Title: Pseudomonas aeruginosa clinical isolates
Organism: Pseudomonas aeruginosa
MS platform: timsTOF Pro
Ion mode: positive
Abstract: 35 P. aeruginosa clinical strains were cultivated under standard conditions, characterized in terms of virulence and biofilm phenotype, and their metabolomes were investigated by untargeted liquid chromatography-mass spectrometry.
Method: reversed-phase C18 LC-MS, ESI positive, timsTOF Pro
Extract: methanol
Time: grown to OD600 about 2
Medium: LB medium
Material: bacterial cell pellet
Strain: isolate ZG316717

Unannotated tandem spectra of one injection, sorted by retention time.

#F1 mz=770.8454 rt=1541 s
ProductMz | Abundance
:--- | :---
90.977 | 97
98.095 | 8
139.131 | 8
164.981 | 8
165.113 | 9
179.002 | 15
224.935 | 9
226.951 | 100
292.928 | 11
297.275 | 8
362.928 | 39
387.289 | 10
430.913 | 18
768.727 | 14

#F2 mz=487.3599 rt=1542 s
ProductMz | Abundance
:--- | :---
81.019 | 22
150.088 | 9
158.964 | 16
165.110 | 5
166.119 | 6
181.092 | 6
193.111 | 5
194.115 | 18
195.117 | 5
210.110 | 9
248.139 | 6
262.161 | 6
374.289 | 5
487.360 | 100

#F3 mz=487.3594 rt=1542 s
ProductMz | Abundance
:--- | :---
81.018 | 27
90.977 | 22
121.104 | 5
128.106 | 4
149.018 | 6
150.092 | 6
165.113 | 25
178.123 | 5
194.117 | 11
246.128 | 5
271.037 | 5
271.115 | 5
374.290 | 6
487.361 | 100

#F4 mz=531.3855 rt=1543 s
ProductMz | Abundance
:--- | :---
83.062 | 7
90.978 | 12
134.099 | 5
158.962 | 14
174.124 | 5
178.116 | 8
192.040 | 5
196.110 | 6
199.139 | 6
221.129 | 7
226.951 | 14
320.238 | 8
348.264 | 5
531.387 | 100

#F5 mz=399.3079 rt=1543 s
ProductMz | Abundance
:--- | :---
59.060 | 9
81.020 | 8
81.069 | 7
82.016 | 9
93.058 | 7
102.127 | 8
123.082 | 7
137.071 | 7
165.112 | 6
194.021 | 6
194.116 | 11
312.230 | 8
329.160 | 7
399.308 | 100

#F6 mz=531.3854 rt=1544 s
ProductMz | Abundance
:--- | :---
90.979 | 6
107.074 | 9
158.964 | 16
174.117 | 6
185.069 | 5
203.082 | 7
208.108 | 5
210.130 | 6
234.127 | 5
279.196 | 6
295.125 | 5
327.233 | 5
522.900 | 5
531.385 | 100

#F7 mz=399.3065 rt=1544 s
ProductMz | Abundance
:--- | :---
59.060 | 6
81.020 | 18
90.980 | 6
94.028 | 6
108.043 | 4
158.974 | 5
183.122 | 4
208.133 | 5
231.083 | 4
245.075 | 5
315.145 | 4
352.671 | 5
353.166 | 5
399.308 | 100

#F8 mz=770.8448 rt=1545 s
ProductMz | Abundance
:--- | :---
90.976 | 100
128.953 | 8
158.964 | 41
175.133 | 6
179.001 | 10
217.016 | 5
226.950 | 92
298.023 | 5
324.268 | 6
362.926 | 20
362.951 | 5
363.934 | 6
768.834 | 5
769.060 | 10

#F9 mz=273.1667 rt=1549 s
ProductMz | Abundance
:--- | :---
70.064 | 5
92.063 | 8
101.073 | 7
127.086 | 6
128.061 | 6
131.087 | 7
147.003 | 11
150.057 | 6
158.058 | 7
172.988 | 8
176.986 | 6
177.974 | 6
190.995 | 6
273.167 | 100

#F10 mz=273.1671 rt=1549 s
ProductMz | Abundance
:--- | :---
55.053 | 6
62.985 | 6
69.032 | 4
83.060 | 6
99.084 | 7
109.065 | 6
109.101 | 6
135.121 | 8
157.083 | 4
172.075 | 6
218.990 | 4
221.118 | 4
258.133 | 8
273.167 | 100

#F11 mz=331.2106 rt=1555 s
ProductMz | Abundance
:--- | :---
85.066 | 10
94.068 | 11
98.983 | 9
109.101 | 10
144.081 | 15
158.103 | 10
173.120 | 9
174.125 | 14
194.116 | 14
231.014 | 7
242.101 | 10
299.155 | 8
302.170 | 10
331.211 | 100

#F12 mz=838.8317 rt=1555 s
ProductMz | Abundance
:--- | :---
73.048 | 9
90.977 | 90
91.978 | 11
132.992 | 8
156.957 | 8
158.963 | 41
169.195 | 10
174.131 | 10
175.038 | 10
226.951 | 100
294.945 | 18
362.928 | 34
430.911 | 26
837.070 | 15

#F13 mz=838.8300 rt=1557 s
ProductMz | Abundance
:--- | :---
59.047 | 8
71.083 | 9
90.976 | 68
147.062 | 8
158.964 | 25
190.076 | 7
194.117 | 9
226.952 | 100
294.946 | 8
362.929 | 33
430.917 | 11
704.544 | 7
810.201 | 9
836.770 | 11

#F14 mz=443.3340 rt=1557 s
ProductMz | Abundance
:--- | :---
59.060 | 10
95.087 | 4
125.059 | 5
132.989 | 4
155.111 | 5
170.032 | 4
195.998 | 4
286.143 | 4
377.303 | 4
382.189 | 4
400.197 | 4
401.254 | 5
441.349 | 5
443.334 | 100

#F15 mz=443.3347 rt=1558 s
ProductMz | Abundance
:--- | :---
158.963 | 4
183.092 | 5
215.087 | 5
219.102 | 5
225.111 | 4
232.206 | 6
308.200 | 6
312.148 | 5
327.199 | 4
355.213 | 7
365.194 | 6
375.324 | 6
386.284 | 5
443.334 | 100

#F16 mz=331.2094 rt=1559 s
ProductMz | Abundance
:--- | :---
70.064 | 7
90.979 | 7
101.070 | 6
102.132 | 8
118.997 | 7
121.088 | 8
156.095 | 7
167.078 | 7
170.100 | 8
200.126 | 7
286.143 | 11
296.327 | 7
301.170 | 8
331.210 | 100

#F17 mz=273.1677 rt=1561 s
ProductMz | Abundance
:--- | :---
171.995 | 3
172.076 | 3
172.985 | 3
178.983 | 8
190.992 | 4
241.089 | 3
273.168 | 100

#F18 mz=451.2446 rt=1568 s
ProductMz | Abundance
:--- | :---
88.019 | 18
101.071 | 12
131.084 | 15
135.099 | 12
185.113 | 13
226.161 | 12
239.147 | 14
251.164 | 12
256.172 | 16
257.073 | 17
272.104 | 12
383.184 | 21
449.408 | 16
451.247 | 100

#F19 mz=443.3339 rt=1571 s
ProductMz | Abundance
:--- | :---
90.976 | 15
95.088 | 13
106.065 | 16
139.046 | 11
162.050 | 11
181.090 | 16
188.065 | 10
196.110 | 11
274.257 | 11
301.169 | 10
309.131 | 13
337.079 | 12
398.183 | 10
443.335 | 100

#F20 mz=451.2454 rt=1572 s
ProductMz | Abundance
:--- | :---
62.980 | 16
85.102 | 17
91.054 | 14
101.071 | 14
120.082 | 13
122.101 | 15
145.100 | 13
165.066 | 17
179.032 | 13
180.147 | 13
199.145 | 15
284.240 | 13
449.340 | 16
451.247 | 100

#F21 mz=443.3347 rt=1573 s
ProductMz | Abundance
:--- | :---
90.975 | 7
132.987 | 6
134.097 | 6
158.094 | 7
158.968 | 7
172.031 | 6
174.129 | 10
196.098 | 6
196.111 | 5
218.187 | 5
223.133 | 7
286.124 | 6
404.301 | 6
443.335 | 100

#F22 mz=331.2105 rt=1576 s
ProductMz | Abundance
:--- | :---
87.982 | 5
132.989 | 6
134.095 | 5
158.053 | 6
158.099 | 16
175.080 | 6
194.114 | 7
217.077 | 6
232.134 | 5
245.119 | 6
285.139 | 11
288.155 | 5
316.191 | 6
331.210 | 100

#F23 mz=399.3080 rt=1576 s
ProductMz | Abundance
:--- | :---
58.063 | 5
59.061 | 5
68.057 | 5
81.017 | 24
90.977 | 6
101.057 | 4
102.130 | 5
157.120 | 5
158.964 | 10
165.111 | 7
192.097 | 7
194.118 | 5
244.109 | 4
399.309 | 100

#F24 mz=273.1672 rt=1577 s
ProductMz | Abundance
:--- | :---
59.059 | 10
130.067 | 7
147.003 | 6
166.989 | 5
167.070 | 4
183.104 | 7
273.168 | 100

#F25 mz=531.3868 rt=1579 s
ProductMz | Abundance
:--- | :---
90.976 | 22
165.165 | 6
174.123 | 5
184.112 | 8
197.121 | 5
226.951 | 11
251.166 | 9
296.942 | 5
374.282 | 5
408.193 | 5
476.281 | 5
488.306 | 8
529.461 | 5
531.387 | 100

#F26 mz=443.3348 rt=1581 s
ProductMz | Abundance
:--- | :---
122.090 | 6
158.096 | 6
164.922 | 5
172.036 | 5
174.131 | 8
220.114 | 6
232.044 | 5
239.085 | 6
247.136 | 5
266.188 | 11
281.099 | 6
316.158 | 6
398.187 | 6
443.335 | 100

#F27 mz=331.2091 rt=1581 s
ProductMz | Abundance
:--- | :---
74.095 | 9
93.069 | 10
134.101 | 10
157.092 | 15
164.105 | 10
165.115 | 10
171.099 | 10
194.117 | 14
195.062 | 8
208.113 | 11
261.148 | 9
284.249 | 8
299.155 | 15
331.210 | 100

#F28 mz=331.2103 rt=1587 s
ProductMz | Abundance
:--- | :---
118.065 | 10
130.063 | 7
145.026 | 7
157.089 | 8
171.105 | 16
174.126 | 9
283.129 | 7
285.136 | 7
286.146 | 12
300.162 | 13
301.173 | 8
302.173 | 11
316.190 | 7
331.209 | 100

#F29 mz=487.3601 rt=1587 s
ProductMz | Abundance
:--- | :---
55.054 | 6
80.949 | 5
81.018 | 14
90.980 | 8
165.110 | 17
166.115 | 5
175.035 | 6
194.113 | 18
198.126 | 5
216.922 | 9
292.203 | 6
332.239 | 7
352.176 | 6
487.360 | 100

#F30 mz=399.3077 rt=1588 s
ProductMz | Abundance
:--- | :---
81.018 | 11
108.042 | 5
128.955 | 3
130.031 | 4
150.087 | 6
158.964 | 4
194.115 | 3
197.019 | 4
198.132 | 4
205.184 | 4
283.263 | 3
369.231 | 5
369.345 | 5
399.308 | 100

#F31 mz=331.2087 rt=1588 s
ProductMz | Abundance
:--- | :---
134.097 | 18
157.085 | 5
158.095 | 18
181.096 | 8
203.035 | 4
230.094 | 4
258.130 | 10
264.126 | 6
272.120 | 5
299.153 | 8
301.165 | 7
302.194 | 4
316.195 | 4
331.211 | 100

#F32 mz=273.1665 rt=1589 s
ProductMz | Abundance
:--- | :---
62.932 | 4
90.934 | 4
101.074 | 7
117.056 | 4
117.072 | 5
121.967 | 10
124.088 | 11
127.078 | 4
131.071 | 5
131.962 | 6
160.033 | 4
176.107 | 5
221.116 | 5
273.167 | 100

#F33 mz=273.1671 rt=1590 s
ProductMz | Abundance
:--- | :---
70.062 | 8
89.937 | 8
131.963 | 3
159.069 | 4
179.109 | 8
190.998 | 2
230.138 | 2
238.050 | 3
273.167 | 100

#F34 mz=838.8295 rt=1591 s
ProductMz | Abundance
:--- | :---
90.976 | 92
101.070 | 7
145.001 | 7
158.966 | 29
181.081 | 9
226.952 | 100
227.952 | 8
254.194 | 7
292.927 | 13
294.940 | 14
362.931 | 25
430.913 | 22
829.875 | 7
836.573 | 7

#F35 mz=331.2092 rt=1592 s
ProductMz | Abundance
:--- | :---
55.053 | 7
98.975 | 8
128.952 | 7
130.088 | 8
131.060 | 10
144.078 | 16
147.079 | 9
194.119 | 11
198.999 | 8
209.119 | 9
275.163 | 8
285.139 | 9
300.164 | 15
331.212 | 100

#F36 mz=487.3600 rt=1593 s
ProductMz | Abundance
:--- | :---
80.950 | 5
120.083 | 4
136.073 | 7
147.108 | 4
150.091 | 5
158.964 | 7
165.113 | 10
194.115 | 7
212.148 | 4
213.947 | 4
217.100 | 4
223.094 | 4
362.283 | 4
487.360 | 100

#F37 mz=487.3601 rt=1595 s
ProductMz | Abundance
:--- | :---
58.063 | 4
81.017 | 10
90.976 | 4
136.072 | 4
150.089 | 10
165.114 | 19
176.063 | 4
183.109 | 4
188.095 | 4
194.116 | 17
204.083 | 4
217.019 | 3
226.951 | 6
487.361 | 100

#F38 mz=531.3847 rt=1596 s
ProductMz | Abundance
:--- | :---
90.975 | 18
113.108 | 6
148.119 | 4
158.094 | 6
185.071 | 7
226.949 | 6
234.128 | 6
257.219 | 5
260.128 | 4
277.180 | 5
318.221 | 5
419.294 | 4
529.455 | 9
531.387 | 100

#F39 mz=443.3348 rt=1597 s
ProductMz | Abundance
:--- | :---
62.990 | 8
101.072 | 8
115.124 | 6
146.096 | 8
157.087 | 6
164.921 | 6
174.127 | 5
177.144 | 5
189.063 | 5
193.119 | 6
302.108 | 7
316.162 | 9
427.270 | 6
443.333 | 100

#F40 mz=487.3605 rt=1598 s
ProductMz | Abundance
:--- | :---
73.031 | 6
80.947 | 9
81.018 | 13
145.001 | 5
146.102 | 5
150.087 | 11
151.093 | 5
158.964 | 10
165.111 | 11
180.100 | 4
194.115 | 25
226.952 | 15
352.241 | 6
487.360 | 100

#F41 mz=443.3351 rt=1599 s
ProductMz | Abundance
:--- | :---
81.067 | 4
101.070 | 5
158.096 | 4
158.966 | 5
174.127 | 5
176.068 | 4
198.039 | 3
222.125 | 7
265.966 | 4
359.106 | 4
403.298 | 4
404.308 | 5
441.368 | 5
443.335 | 100

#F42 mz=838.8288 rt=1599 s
ProductMz | Abundance
:--- | :---
57.069 | 6
85.103 | 6
90.976 | 100
100.084 | 6
158.965 | 27
162.050 | 6
169.087 | 6
226.952 | 66
341.341 | 7
347.157 | 7
362.924 | 25
430.914 | 21
448.384 | 6
822.690 | 6

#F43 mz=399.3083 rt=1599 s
ProductMz | Abundance
:--- | :---
81.018 | 39
85.069 | 10
90.979 | 9
130.158 | 13
142.074 | 9
162.052 | 8
174.126 | 8
194.116 | 9
210.110 | 11
260.204 | 8
343.220 | 13
355.183 | 9
365.243 | 10
399.308 | 100

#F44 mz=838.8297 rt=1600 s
ProductMz | Abundance
:--- | :---
90.976 | 100
158.966 | 14
177.982 | 7
226.950 | 72
227.030 | 6
227.955 | 7
260.241 | 7
295.939 | 5
306.111 | 7
362.929 | 42
430.912 | 25
472.390 | 6
498.899 | 8
806.084 | 7

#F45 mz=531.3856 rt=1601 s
ProductMz | Abundance
:--- | :---
90.976 | 12
105.068 | 10
107.048 | 8
158.965 | 11
159.099 | 7
198.125 | 7
212.143 | 7
220.019 | 7
237.152 | 9
253.101 | 7
350.283 | 7
419.344 | 8
458.375 | 9
531.386 | 100

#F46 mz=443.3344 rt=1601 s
ProductMz | Abundance
:--- | :---
59.066 | 6
90.977 | 5
101.071 | 11
114.091 | 12
129.989 | 6
158.964 | 4
174.088 | 5
187.148 | 4
204.095 | 5
208.111 | 5
258.218 | 6
261.132 | 6
427.316 | 4
443.335 | 100

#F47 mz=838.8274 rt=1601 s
ProductMz | Abundance
:--- | :---
90.977 | 52
144.082 | 7
156.967 | 5
158.963 | 22
159.968 | 6
226.951 | 100
246.124 | 6
269.179 | 6
292.929 | 18
294.941 | 13
362.925 | 27
387.191 | 7
430.912 | 15
498.901 | 8

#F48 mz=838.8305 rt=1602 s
ProductMz | Abundance
:--- | :---
90.977 | 95
91.980 | 17
139.073 | 7
158.964 | 37
226.952 | 100
227.958 | 8
294.940 | 12
315.170 | 7
362.930 | 10
428.904 | 8
430.915 | 42
521.102 | 8
619.391 | 7
836.224 | 10

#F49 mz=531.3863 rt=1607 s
ProductMz | Abundance
:--- | :---
90.976 | 11
158.963 | 19
167.073 | 7
171.090 | 5
174.127 | 9
199.132 | 9
222.128 | 6
282.228 | 7
310.146 | 7
330.222 | 6
400.297 | 6
460.366 | 6
514.384 | 5
531.387 | 100

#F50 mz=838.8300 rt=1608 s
ProductMz | Abundance
:--- | :---
82.040 | 6
90.977 | 100
98.061 | 6
158.967 | 10
165.987 | 6
211.245 | 6
226.952 | 59
294.934 | 7
362.927 | 21
363.928 | 8
387.189 | 8
430.913 | 27
443.344 | 6
569.051 | 7

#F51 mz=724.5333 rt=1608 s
ProductMz | Abundance
:--- | :---
57.071 | 10
85.102 | 7
90.977 | 6
175.134 | 8
177.118 | 6
181.945 | 4
255.132 | 5
264.185 | 4
287.977 | 4
317.209 | 6
452.084 | 4
467.813 | 5
722.657 | 7
724.532 | 100

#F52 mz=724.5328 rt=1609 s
ProductMz | Abundance
:--- | :---
104.992 | 5
157.106 | 8
226.951 | 8
265.964 | 4
305.162 | 4
368.062 | 5
414.841 | 8
430.916 | 5
589.314 | 6
663.396 | 6
685.438 | 9
722.658 | 7
722.752 | 5
724.535 | 100

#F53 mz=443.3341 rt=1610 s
ProductMz | Abundance
:--- | :---
74.099 | 9
84.961 | 10
90.979 | 8
101.071 | 7
132.103 | 6
149.122 | 8
172.123 | 6
172.928 | 11
231.058 | 6
232.113 | 6
274.160 | 7
286.911 | 7
371.211 | 5
443.335 | 100

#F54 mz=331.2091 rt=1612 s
ProductMz | Abundance
:--- | :---
104.993 | 5
106.063 | 6
117.056 | 6
156.083 | 6
158.094 | 13
171.102 | 5
184.108 | 6
217.122 | 6
285.132 | 7
287.153 | 8
299.152 | 7
301.169 | 11
316.194 | 7
331.210 | 100

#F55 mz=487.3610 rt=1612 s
ProductMz | Abundance
:--- | :---
81.018 | 9
81.069 | 4
90.976 | 10
148.078 | 5
158.965 | 6
164.081 | 4
165.112 | 8
194.115 | 9
195.989 | 4
216.922 | 4
234.128 | 4
356.224 | 4
485.495 | 5
487.360 | 100

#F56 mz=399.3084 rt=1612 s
ProductMz | Abundance
:--- | :---
59.061 | 14
81.018 | 18
81.076 | 6
101.070 | 5
122.057 | 4
133.101 | 5
158.965 | 10
170.110 | 4
194.033 | 5
194.116 | 4
214.147 | 6
263.175 | 5
383.195 | 6
399.307 | 100

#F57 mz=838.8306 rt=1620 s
ProductMz | Abundance
:--- | :---
90.977 | 100
97.025 | 5
156.956 | 15
158.967 | 21
226.952 | 65
294.942 | 14
307.123 | 5
316.941 | 6
362.927 | 22
430.919 | 7
629.093 | 6
803.229 | 6
836.573 | 6
836.790 | 7

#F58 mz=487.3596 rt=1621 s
ProductMz | Abundance
:--- | :---
59.031 | 7
74.095 | 6
81.016 | 12
90.977 | 16
95.037 | 6
158.964 | 7
165.111 | 18
166.118 | 8
192.099 | 6
194.118 | 9
216.923 | 6
306.241 | 9
485.289 | 6
487.361 | 100

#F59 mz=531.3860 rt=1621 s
ProductMz | Abundance
:--- | :---
68.059 | 6
90.976 | 10
158.963 | 18
203.083 | 8
210.127 | 6
219.025 | 6
223.139 | 5
226.954 | 8
234.129 | 7
390.310 | 6
418.356 | 5
529.446 | 5
529.463 | 5
531.386 | 100

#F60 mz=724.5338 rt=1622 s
ProductMz | Abundance
:--- | :---
57.069 | 8
101.073 | 4
122.096 | 6
135.000 | 5
158.967 | 3
176.068 | 4
181.950 | 4
186.129 | 4
410.896 | 4
632.415 | 5
685.439 | 5
722.667 | 4
723.009 | 5
724.534 | 100

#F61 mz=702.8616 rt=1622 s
ProductMz | Abundance
:--- | :---
81.068 | 4
90.976 | 39
106.067 | 4
158.965 | 17
226.951 | 100
227.954 | 5
294.936 | 6
362.927 | 12
642.091 | 4
700.550 | 11
700.673 | 8

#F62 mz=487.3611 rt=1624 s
ProductMz | Abundance
:--- | :---
45.032 | 6
80.948 | 4
81.019 | 6
90.978 | 9
150.091 | 6
158.966 | 5
165.119 | 8
194.118 | 7
216.920 | 6
264.176 | 5
304.197 | 7
351.174 | 5
386.305 | 5
487.360 | 100

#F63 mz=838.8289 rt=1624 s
ProductMz | Abundance
:--- | :---
90.976 | 100
158.965 | 22
174.135 | 5
207.962 | 5
226.950 | 22
227.954 | 4
294.938 | 12
362.927 | 14
430.914 | 30
432.228 | 4
564.883 | 4
814.716 | 4

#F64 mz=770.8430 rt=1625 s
ProductMz | Abundance
:--- | :---
90.977 | 100
158.962 | 13
164.988 | 7
179.003 | 13
180.002 | 10
226.951 | 86
227.955 | 8
238.039 | 7
265.963 | 9
362.923 | 11
430.908 | 11
768.562 | 13
768.749 | 7
769.057 | 28

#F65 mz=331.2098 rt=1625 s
ProductMz | Abundance
:--- | :---
103.014 | 6
128.952 | 4
135.099 | 7
157.091 | 6
158.098 | 22
172.110 | 5
185.118 | 6
194.118 | 7
195.122 | 5
209.079 | 6
301.170 | 5
315.184 | 6
316.203 | 6
331.210 | 100

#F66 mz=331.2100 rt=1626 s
ProductMz | Abundance
:--- | :---
73.029 | 8
78.032 | 6
94.065 | 8
159.105 | 10
174.130 | 9
181.086 | 7
194.117 | 10
196.112 | 6
258.130 | 11
265.174 | 7
286.151 | 6
300.153 | 6
316.197 | 11
331.212 | 100

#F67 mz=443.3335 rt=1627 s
ProductMz | Abundance
:--- | :---
59.060 | 12
80.973 | 6
89.058 | 8
158.963 | 4
161.097 | 5
161.117 | 6
175.038 | 4
198.129 | 5
210.134 | 4
238.960 | 6
260.140 | 5
390.175 | 5
428.330 | 5
443.335 | 100

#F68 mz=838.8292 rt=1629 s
ProductMz | Abundance
:--- | :---
55.052 | 7
90.977 | 100
158.964 | 32
174.131 | 6
226.951 | 46
227.027 | 7
227.955 | 5
294.940 | 8
295.944 | 5
362.928 | 31
379.174 | 6
427.276 | 7
430.907 | 5
430.923 | 5

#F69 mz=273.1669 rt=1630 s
ProductMz | Abundance
:--- | :---
121.965 | 6
158.061 | 8
158.096 | 9
160.069 | 9
172.076 | 10
173.080 | 7
186.007 | 6
187.035 | 7
231.145 | 10
239.166 | 6
273.167 | 100

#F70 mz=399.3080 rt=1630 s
ProductMz | Abundance
:--- | :---
57.068 | 7
81.018 | 10
90.977 | 4
108.048 | 5
164.105 | 5
165.109 | 9
166.119 | 5
172.112 | 6
208.128 | 5
210.112 | 5
320.108 | 6
332.081 | 5
358.134 | 6
399.309 | 100

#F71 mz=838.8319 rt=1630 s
ProductMz | Abundance
:--- | :---
90.976 | 100
134.097 | 12
145.103 | 11
146.104 | 14
156.953 | 17
158.965 | 23
193.086 | 9
198.125 | 10
226.952 | 93
294.940 | 30
348.167 | 11
362.928 | 48
430.912 | 35
836.786 | 11

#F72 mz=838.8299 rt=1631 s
ProductMz | Abundance
:--- | :---
90.976 | 100
145.024 | 6
158.966 | 19
163.151 | 7
173.082 | 6
174.129 | 10
176.143 | 6
179.004 | 6
226.952 | 75
362.925 | 42
430.910 | 16
431.917 | 11
492.339 | 10
838.821 | 6

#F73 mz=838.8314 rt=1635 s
ProductMz | Abundance
:--- | :---
57.034 | 7
90.977 | 100
156.955 | 10
158.963 | 9
174.127 | 9
175.034 | 7
194.115 | 9
226.952 | 88
227.955 | 10
362.930 | 24
430.910 | 43
546.501 | 7
648.788 | 8
837.204 | 7

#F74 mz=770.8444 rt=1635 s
ProductMz | Abundance
:--- | :---
90.976 | 100
149.098 | 7
158.964 | 58
161.016 | 5
226.952 | 46
255.059 | 5
362.928 | 27
362.975 | 5
430.915 | 30
431.918 | 5
485.340 | 5
498.899 | 13
634.875 | 8
769.059 | 12

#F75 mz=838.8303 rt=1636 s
ProductMz | Abundance
:--- | :---
71.087 | 15
90.977 | 74
158.967 | 20
174.127 | 12
190.067 | 7
196.112 | 8
226.952 | 100
227.957 | 7
255.064 | 7
292.926 | 7
294.940 | 22
362.927 | 32
372.148 | 7
430.917 | 11

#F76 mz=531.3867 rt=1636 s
ProductMz | Abundance
:--- | :---
85.104 | 4
112.028 | 4
158.965 | 9
199.133 | 5
235.131 | 5
238.160 | 7
262.159 | 5
264.175 | 8
294.223 | 5
305.202 | 4
432.365 | 4
488.309 | 5
529.460 | 6
531.388 | 100

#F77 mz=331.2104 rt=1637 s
ProductMz | Abundance
:--- | :---
57.069 | 9
95.084 | 8
98.982 | 7
115.053 | 7
116.071 | 8
151.036 | 7
158.098 | 12
159.099 | 7
182.097 | 9
184.117 | 11
199.032 | 9
225.144 | 8
285.133 | 8
331.210 | 100

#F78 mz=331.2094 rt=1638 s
ProductMz | Abundance
:--- | :---
58.066 | 10
129.986 | 7
130.061 | 7
135.002 | 9
143.073 | 8
156.959 | 7
171.104 | 6
182.096 | 6
218.993 | 10
231.107 | 7
258.126 | 16
258.142 | 7
284.267 | 8
331.212 | 100

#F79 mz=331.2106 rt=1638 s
ProductMz | Abundance
:--- | :---
98.984 | 14
119.012 | 6
144.078 | 6
158.101 | 7
158.966 | 6
159.107 | 6
170.099 | 7
172.109 | 8
196.108 | 5
258.123 | 5
285.139 | 7
300.160 | 5
315.187 | 8
331.211 | 100

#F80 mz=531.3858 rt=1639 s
ProductMz | Abundance
:--- | :---
88.113 | 4
89.059 | 8
90.977 | 7
151.093 | 5
156.179 | 4
184.114 | 4
198.128 | 4
217.091 | 4
221.120 | 5
224.143 | 5
226.953 | 6
254.190 | 4
388.203 | 4
531.388 | 100

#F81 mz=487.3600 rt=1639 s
ProductMz | Abundance
:--- | :---
70.072 | 7
80.947 | 8
81.018 | 16
90.976 | 10
150.090 | 10
194.115 | 24
207.086 | 7
214.016 | 6
304.171 | 9
357.158 | 6
370.199 | 6
387.160 | 7
410.232 | 6
487.360 | 100

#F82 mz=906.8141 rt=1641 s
ProductMz | Abundance
:--- | :---
90.976 | 100
134.091 | 4
140.068 | 4
156.981 | 4
158.964 | 26
164.919 | 5
184.893 | 5
226.951 | 65
294.939 | 15
347.155 | 5
362.925 | 24
399.263 | 4
430.912 | 20
469.333 | 5

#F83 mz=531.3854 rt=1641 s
ProductMz | Abundance
:--- | :---
90.975 | 16
128.954 | 5
158.963 | 16
171.107 | 8
184.110 | 7
185.075 | 8
185.122 | 5
193.008 | 6
204.137 | 6
226.951 | 8
321.247 | 6
476.265 | 6
502.454 | 5
531.386 | 100

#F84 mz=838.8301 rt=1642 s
ProductMz | Abundance
:--- | :---
90.977 | 97
142.936 | 19
156.955 | 80
158.948 | 16
158.967 | 14
174.965 | 10
224.944 | 41
226.952 | 100
292.930 | 57
360.915 | 18
362.927 | 17
428.903 | 13
430.910 | 19
496.890 | 11

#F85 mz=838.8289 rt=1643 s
ProductMz | Abundance
:--- | :---
90.977 | 100
156.954 | 15
158.964 | 31
226.952 | 87
292.930 | 7
294.939 | 14
362.927 | 25
428.904 | 5
430.913 | 25
498.902 | 4

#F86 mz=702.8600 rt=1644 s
ProductMz | Abundance
:--- | :---
90.976 | 73
156.955 | 8
158.964 | 16
224.942 | 5
226.952 | 100
292.928 | 5
294.937 | 5
362.925 | 10

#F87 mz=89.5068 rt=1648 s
ProductMz | Abundance
:--- | :---
49.987 | 4
55.934 | 100
57.934 | 40
59.930 | 8
71.928 | 5
72.937 | 25
81.937 | 48

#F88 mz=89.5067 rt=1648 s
ProductMz | Abundance
:--- | :---
53.938 | 12
55.934 | 95
57.934 | 40
68.993 | 60
71.929 | 6
72.937 | 27
75.987 | 8
77.998 | 100
81.937 | 63
82.996 | 90
83.997 | 34
84.945 | 11
85.991 | 13
87.003 | 56

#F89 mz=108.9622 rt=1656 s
ProductMz | Abundance
:--- | :---
54.937 | 8
55.933 | 19
68.993 | 37
72.936 | 23
77.998 | 100
81.936 | 12
82.000 | 21
82.996 | 68
85.007 | 8
86.006 | 8
87.004 | 17
96.999 | 22
99.948 | 14
100.942 | 9

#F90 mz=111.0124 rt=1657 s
ProductMz | Abundance
:--- | :---
55.934 | 28
57.934 | 20
68.993 | 64
72.936 | 27
77.998 | 38
78.998 | 54
81.937 | 23
82.996 | 100
83.996 | 96
84.993 | 22
87.003 | 23
88.003 | 60
97.991 | 24
98.000 | 73

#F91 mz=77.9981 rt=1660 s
ProductMz | Abundance
:--- | :---
45.986 | 7
46.994 | 10
48.973 | 5
55.935 | 10
61.007 | 5
62.017 | 21
62.988 | 6
63.997 | 100
72.936 | 12
74.937 | 4
76.485 | 5
77.998 | 7
